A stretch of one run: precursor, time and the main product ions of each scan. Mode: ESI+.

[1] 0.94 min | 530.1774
146.0605 : 0.115, 188.0717 : 1.000,
189.0753 : 0.120, 205.0981 : 0.199

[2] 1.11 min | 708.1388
134.0606 : 1.000, 135.0652 : 0.084,
151.0885 : 0.507, 152.0919 : 0.065,
156.0426 : 0.340, 231.0457 : 0.265,
236.0020 : 0.055, 248.0728 : 0.086,
385.0167 : 0.046

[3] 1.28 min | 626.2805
541.0075 : 0.112, 622.0291 : 0.057,
623.0319 : 1.000, 624.0343 : 0.270

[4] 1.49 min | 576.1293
105.0331 : 0.058, 174.0243 : 0.583,
192.0336 : 0.326, 193.0378 : 0.058,
210.0448 : 0.138, 218.0137 : 0.970,
219.0153 : 0.130, 236.0239 : 0.603,
254.0350 : 0.276, 295.1028 : 0.059,
309.0921 : 0.230, 327.1030 : 0.258,
328.1066 : 0.046, 339.0899 : 0.058,
340.0497 : 0.052, 345.1130 : 0.074,
353.0817 : 0.117, 371.0928 : 0.080,
383.0832 : 0.161, 384.0851 : 0.051,
397.0714 : 1.000, 398.0730 : 0.168,
415.0817 : 0.334, 416.0844 : 0.064

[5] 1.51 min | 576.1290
105.0337 : 0.085, 174.0239 : 0.414,
175.0281 : 0.043, 192.0332 : 0.231,
210.0447 : 0.077, 218.0133 : 1.000,
219.0165 : 0.096, 236.0243 : 0.559,
237.0303 : 0.047, 254.0335 : 0.261,
309.0917 : 0.189, 327.1026 : 0.219,
345.1157 : 0.054, 353.0811 : 0.069,
371.0927 : 0.055, 383.0835 : 0.086,
397.0713 : 0.721, 398.0741 : 0.145,
415.0824 : 0.326, 416.0876 : 0.048,
453.0275 : 0.040

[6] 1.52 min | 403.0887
105.0342 : 1.000, 106.0383 : 0.106,
113.0628 : 0.050, 134.0587 : 0.069,
178.0142 : 0.048, 180.0423 : 0.056,
223.0950 : 0.182, 223.1420 : 0.146,
224.0295 : 0.728, 225.0303 : 0.132,
226.1167 : 0.043, 229.1009 : 0.041,
253.0566 : 0.077, 282.0722 : 0.121,
295.1032 : 0.271, 296.1043 : 0.042,
300.0854 : 0.137, 312.0806 : 0.076,
326.0594 : 0.064, 330.0915 : 0.099,
339.0918 : 0.195, 344.0682 : 0.058,
383.0875 : 0.091

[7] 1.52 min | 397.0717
105.0348 : 0.154, 174.0235 : 1.000,
175.0254 : 0.049, 183.1021 : 0.048,
192.0348 : 0.409, 210.0439 : 0.115,
218.0146 : 0.374, 219.0197 : 0.082,
236.0221 : 0.208, 254.0337 : 0.101

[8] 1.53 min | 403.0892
77.0393 : 0.048, 105.0343 : 1.000,
106.0385 : 0.076, 134.0613 : 0.072,
162.0560 : 0.065, 180.0423 : 0.101,
198.0532 : 0.054, 202.0516 : 0.087,
221.1139 : 0.055, 223.0931 : 0.147,
223.1441 : 0.097, 224.0308 : 0.743,
224.1447 : 0.077, 225.1096 : 0.049,
237.1102 : 0.044, 254.0367 : 0.042,
282.0693 : 0.186, 295.1029 : 0.535,
296.1074 : 0.067, 300.0821 : 0.045,
312.0820 : 0.096, 330.0937 : 0.126,
339.0930 : 0.148, 344.0656 : 0.044,
384.0919 : 0.040

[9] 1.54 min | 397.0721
105.0335 : 0.123, 123.0830 : 0.051,
144.0813 : 0.051, 160.0764 : 0.053,
174.0234 : 1.000, 175.0271 : 0.090,
192.0342 : 0.704, 210.0455 : 0.279,
217.0982 : 0.043, 218.0144 : 0.472,
219.0134 : 0.048, 236.0243 : 0.338,
254.0346 : 0.115, 327.1001 : 0.082

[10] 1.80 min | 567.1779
124.0082 : 0.059, 130.0507 : 0.052,
259.0770 : 1.000, 260.0789 : 0.141,
277.0870 : 0.367, 278.0868 : 0.074,
287.1012 : 0.264, 288.1047 : 0.040,
303.0735 : 0.311, 309.0815 : 0.044,
344.1300 : 0.096, 479.2034 : 0.048,
567.1745 : 0.086

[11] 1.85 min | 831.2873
259.0769 : 0.551, 260.0788 : 0.066,
277.0871 : 0.190, 303.0671 : 0.043,
309.0853 : 0.088, 344.1295 : 0.304,
345.1299 : 0.073, 435.1203 : 0.061,
479.1975 : 0.195, 480.2007 : 0.055,
523.1871 : 0.212, 524.1945 : 0.062,
567.1756 : 1.000, 568.1785 : 0.369,
569.1832 : 0.064

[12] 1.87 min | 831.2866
259.0762 : 0.580, 260.0808 : 0.082,
277.0872 : 0.214, 303.0670 : 0.065,
309.0829 : 0.088, 344.1296 : 0.308,
345.1299 : 0.079, 435.1195 : 0.076,
462.1736 : 0.051, 479.1979 : 0.230,
480.2044 : 0.086, 523.1853 : 0.212,
524.1934 : 0.054, 553.1871 : 0.041,
567.1759 : 1.000, 568.1793 : 0.326,
569.1810 : 0.075

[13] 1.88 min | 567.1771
124.0075 : 0.044, 130.0512 : 0.057,
174.0218 : 0.042, 192.0393 : 0.042,
259.0768 : 1.000, 260.0760 : 0.180,
261.0688 : 0.055, 277.0864 : 0.290,
278.0883 : 0.040, 287.1002 : 0.195,
303.0742 : 0.607, 304.0809 : 0.076,
344.1276 : 0.155, 567.1708 : 0.089

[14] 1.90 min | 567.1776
124.0098 : 0.049, 130.0480 : 0.055,
188.0350 : 0.046, 206.0488 : 0.047,
242.0499 : 0.081, 259.0764 : 1.000,
260.0803 : 0.155, 277.0870 : 0.393,
278.0886 : 0.042, 287.0988 : 0.073,
303.0753 : 0.574, 304.0784 : 0.128,
305.0756 : 0.055, 344.1290 : 0.128,
345.1253 : 0.055, 480.1993 : 0.041,
567.1756 : 0.058

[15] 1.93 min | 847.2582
233.0357 : 0.114, 234.0205 : 0.065,
272.0473 : 0.070, 274.0410 : 0.734,
275.0474 : 0.453, 276.0531 : 0.096,
277.0478 : 0.103, 293.0605 : 0.313,
301.0262 : 0.118, 305.0450 : 0.128,
306.0474 : 0.056, 307.0389 : 1.000,
308.0446 : 0.141, 319.0393 : 0.452,
343.0746 : 0.115, 360.1011 : 0.084,
361.0836 : 0.150, 377.0643 : 0.064,
393.0886 : 0.055, 411.0972 : 0.076,
447.0962 : 0.075, 478.1429 : 0.145,
479.1397 : 0.063, 480.1186 : 0.095,
495.1688 : 0.298, 496.1757 : 0.156,
521.1542 : 0.066, 537.1620 : 0.068,
538.1486 : 0.120, 539.1580 : 0.370,
540.1614 : 0.126, 565.1418 : 0.135,
581.1489 : 0.066, 583.1497 : 0.926,
584.1471 : 0.284, 585.1464 : 0.103

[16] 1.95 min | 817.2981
265.1203 : 0.065, 287.1030 : 0.190,
288.1040 : 0.042, 306.0996 : 0.063,
307.0890 : 0.420, 425.1307 : 0.160,
535.1829 : 0.042, 536.1605 : 0.088,
537.1608 : 0.049, 551.1981 : 0.073,
552.2029 : 0.040, 553.1871 : 1.000,
554.1929 : 0.295, 555.1913 : 0.077

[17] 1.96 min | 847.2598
234.0243 : 0.163, 274.0404 : 0.522,
275.0493 : 0.536, 276.0505 : 0.095,
277.0500 : 0.148, 287.1053 : 0.091,
293.0611 : 0.191, 301.0311 : 0.112,
305.0427 : 0.073, 307.0386 : 1.000,
308.0414 : 0.245, 317.0540 : 0.078,
319.0385 : 0.423, 334.0880 : 0.073,
343.0794 : 0.102, 360.0995 : 0.087,
361.0897 : 0.135, 377.0721 : 0.071,
411.1015 : 0.096, 478.1425 : 0.152,
480.1226 : 0.118, 495.1685 : 0.294,
496.1731 : 0.083, 522.1413 : 0.076,
538.1493 : 0.088, 539.1572 : 0.284,
540.1670 : 0.110, 565.1346 : 0.138,
566.1417 : 0.072, 581.1523 : 0.067,
582.1469 : 0.113, 583.1485 : 0.832,
584.1489 : 0.333, 585.1507 : 0.085,
586.1474 : 0.083, 589.1568 : 0.103

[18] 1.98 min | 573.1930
130.0503 : 0.140, 265.0934 : 0.208,
287.1012 : 0.186, 288.1068 : 0.060,
307.0875 : 0.055, 307.1539 : 0.044,
309.0837 : 1.000, 309.1318 : 0.058,
309.1663 : 0.042, 310.0858 : 0.126

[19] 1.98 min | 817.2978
287.1005 : 0.250, 288.1029 : 0.059,
306.1045 : 0.047, 307.0882 : 0.552,
308.0915 : 0.100, 417.1375 : 0.046,
425.1308 : 0.147, 426.1317 : 0.046,
509.2096 : 0.045, 535.1836 : 0.077,
536.1652 : 0.095, 551.2048 : 0.104,
553.1890 : 1.000, 554.1921 : 0.461,
555.1967 : 0.045

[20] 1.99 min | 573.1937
130.0509 : 0.127, 259.0781 : 0.055,
265.0945 : 0.179, 266.0952 : 0.044,
287.1018 : 0.280, 288.1048 : 0.046,
307.0868 : 0.067, 309.0830 : 1.000,
309.1389 : 0.041, 309.1635 : 0.051,
310.0891 : 0.115

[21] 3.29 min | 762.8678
70.0647 : 0.053, 138.0570 : 0.050,
171.0739 : 0.140, 203.1036 : 0.313,
268.1290 : 0.342, 269.1274 : 0.051,
300.1560 : 1.000, 301.1625 : 0.215,
316.1599 : 0.061, 325.1501 : 0.113,
367.2017 : 0.131, 373.1777 : 0.087,
424.2188 : 0.210, 431.2129 : 0.049,
438.2034 : 0.124, 470.2256 : 0.088,
521.2792 : 0.177, 535.2558 : 0.137,
536.2562 : 0.055, 567.2772 : 0.401,
568.2726 : 0.131, 585.7516 : 0.076,
586.7277 : 0.052, 592.2761 : 0.060,
613.2937 : 0.073, 634.3151 : 0.050,
635.3254 : 0.074, 663.3357 : 0.049,
675.8212 : 0.060, 691.3403 : 0.252,
705.3236 : 0.092, 738.3518 : 0.051,
754.3645 : 0.076

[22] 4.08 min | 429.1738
121.1045 : 0.052, 123.0824 : 0.071,
137.0603 : 0.250, 175.1486 : 0.045,
179.1073 : 0.042, 191.1122 : 0.049,
195.1070 : 0.046, 197.0792 : 0.099,
203.0732 : 0.053, 209.0787 : 0.196,
211.0948 : 0.058, 223.0975 : 0.096,
253.1422 : 1.000, 254.1430 : 0.148,
255.1178 : 0.048, 255.1505 : 0.057,
267.1209 : 0.041, 283.0647 : 0.236,
285.0602 : 0.065, 357.1522 : 0.047,
429.1774 : 0.095

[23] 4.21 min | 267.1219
123.0812 : 0.127, 151.0763 : 1.000,
152.0798 : 0.119

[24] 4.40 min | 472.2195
109.1009 : 0.044, 137.0625 : 0.085,
138.0649 : 0.052, 141.0170 : 0.047,
143.9711 : 0.046, 153.0549 : 0.053,
153.0895 : 0.072, 157.0166 : 0.052,
165.0925 : 1.000, 166.0955 : 0.190,
167.0684 : 0.072, 179.0714 : 0.045,
179.1040 : 0.044, 181.0820 : 0.168,
207.1039 : 0.077, 209.0798 : 0.182,
211.0914 : 0.072, 223.0938 : 0.044,
225.1044 : 0.051, 237.1128 : 0.055,
239.0906 : 0.044, 251.0957 : 0.050,
253.1047 : 0.043, 261.1479 : 0.099,
263.1277 : 0.054, 267.1214 : 0.210,
271.1201 : 0.050, 281.1400 : 0.078,
283.1169 : 0.043, 295.1233 : 0.046,
295.1539 : 0.057, 325.1665 : 0.056,
326.1647 : 0.063, 341.1620 : 0.092,
345.1849 : 0.061, 399.2094 : 0.048

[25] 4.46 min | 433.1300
140.0462 : 0.106, 145.0774 : 0.047,
154.0630 : 0.064, 156.0783 : 0.181,
186.1038 : 0.094, 187.1104 : 0.066,
214.0988 : 1.000, 215.1049 : 0.311,
230.0933 : 0.181, 433.1308 : 0.100

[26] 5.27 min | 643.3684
101.0600 : 0.045, 119.0853 : 0.069,
123.0416 : 0.081, 123.0813 : 0.078,
137.0574 : 0.071, 153.0550 : 0.051,
157.0880 : 0.081, 169.0849 : 0.065,
177.0915 : 0.056, 181.0830 : 0.147,
195.0980 : 0.087, 197.0808 : 0.087,
199.1513 : 0.045, 209.0773 : 0.186,
213.1668 : 0.054, 223.0980 : 0.059,
237.1108 : 0.067, 251.0889 : 0.061,
253.1946 : 0.251, 255.1163 : 0.064,
267.1216 : 0.055, 285.1887 : 0.067,
295.1512 : 0.064, 325.1613 : 0.072,
329.1620 : 0.045, 341.1551 : 0.062,
369.3156 : 0.059, 379.1734 : 0.056,
395.2952 : 0.131, 397.1823 : 0.056,
399.3250 : 0.093, 413.3060 : 1.000,
414.3071 : 0.294, 431.3105 : 0.166,
432.3198 : 0.092, 641.3085 : 0.060

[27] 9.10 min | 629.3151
95.0466 : 0.190, 123.0419 : 1.000,
123.0824 : 0.186, 137.0578 : 0.620,
137.0980 : 0.250, 139.0749 : 0.208,
163.0757 : 0.200, 179.1072 : 0.192,
181.0859 : 0.704, 193.0840 : 0.241,
195.1006 : 0.379, 197.0794 : 0.443,
209.0800 : 0.373, 223.0943 : 0.230,
237.1091 : 0.312, 251.1280 : 0.246,
253.1070 : 0.215, 253.1398 : 0.192,
255.1228 : 0.362, 265.1047 : 0.193,
267.1207 : 0.325, 269.1373 : 0.213,
283.1166 : 0.236, 295.1512 : 0.223,
307.1505 : 0.196, 309.1339 : 0.196,
311.1486 : 0.408, 313.1608 : 0.375,
323.1469 : 0.326, 327.1426 : 0.246,
329.1566 : 0.872, 337.1610 : 0.219,
341.1598 : 0.419, 369.1865 : 0.223,
385.1813 : 0.225, 629.3149 : 0.217

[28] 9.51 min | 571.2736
97.0664 : 0.160, 123.0428 : 1.000,
123.0810 : 0.275, 137.0571 : 0.287,
139.0747 : 0.318, 165.0557 : 0.227,
177.0886 : 0.205, 179.0669 : 0.223,
179.1053 : 0.260, 181.0829 : 0.615,
183.0641 : 0.237, 193.0848 : 0.200,
195.0996 : 0.380, 197.0791 : 0.411,
207.1018 : 0.219, 209.0783 : 0.331,
211.0944 : 0.292, 221.1158 : 0.176,
223.0951 : 0.358, 237.1114 : 0.363,
251.1279 : 0.194, 253.1035 : 0.315,
253.1391 : 0.209, 255.1218 : 0.385,
267.1198 : 0.254, 269.1360 : 0.208,
295.1507 : 0.264, 297.1326 : 0.165,
309.1340 : 0.244, 309.1669 : 0.180,
311.1485 : 0.229, 313.1632 : 0.352,
325.1306 : 0.184, 325.1564 : 0.161,
329.1563 : 0.635, 569.2980 : 0.208

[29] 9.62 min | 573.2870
97.0643 : 0.254, 109.1004 : 0.214,
123.0424 : 0.831, 123.0807 : 0.544,
125.0216 : 0.194, 137.0591 : 0.355,
137.0975 : 0.214, 138.0655 : 0.193,
139.0744 : 0.341, 179.0668 : 0.272,
179.1071 : 0.277, 181.0847 : 0.696,
183.0634 : 0.428, 193.0844 : 0.360,
195.1005 : 0.439, 197.0794 : 0.624,
209.0782 : 0.390, 237.1107 : 0.557,
239.1237 : 0.329, 251.1237 : 0.227,
253.1071 : 0.340, 253.1428 : 0.221,
255.1212 : 0.548, 267.1197 : 0.195,
269.1355 : 0.326, 295.1514 : 0.272,
311.1456 : 0.205, 313.1642 : 0.324,
325.1616 : 0.318, 327.1781 : 0.215,
329.1580 : 1.000, 341.1600 : 0.234,
515.4442 : 0.317, 571.3093 : 0.193,
571.4680 : 0.783, 573.2892 : 0.275

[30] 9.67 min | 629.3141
97.0661 : 0.217, 123.0427 : 0.729,
123.0811 : 0.295, 125.0219 : 0.229,
137.0588 : 0.513, 179.1079 : 0.228,
181.0848 : 0.550, 183.0621 : 0.398,
193.0832 : 0.248, 195.0999 : 0.422,
197.0801 : 0.468, 209.0799 : 0.572,
209.1154 : 0.216, 211.0955 : 0.306,
221.1155 : 0.213, 223.0954 : 0.264,
237.1110 : 0.440, 253.1063 : 0.269,
253.1434 : 0.261, 255.1215 : 0.412,
267.1227 : 0.312, 269.1351 : 0.217,
281.1346 : 0.232, 293.1369 : 0.265,
295.1492 : 0.281, 311.1490 : 0.548,
313.1617 : 0.428, 323.1469 : 0.353,
325.1628 : 0.344, 327.1426 : 0.342,
329.1578 : 1.000, 341.1571 : 0.626,
369.1898 : 0.227, 627.3088 : 0.243,
627.4921 : 0.253, 629.3149 : 0.326

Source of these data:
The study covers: Homo sapiens, Vigna unguiculata
MS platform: maXis
Sample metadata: extract: methanol
Title: legume consumption untargeted MS data
Accession: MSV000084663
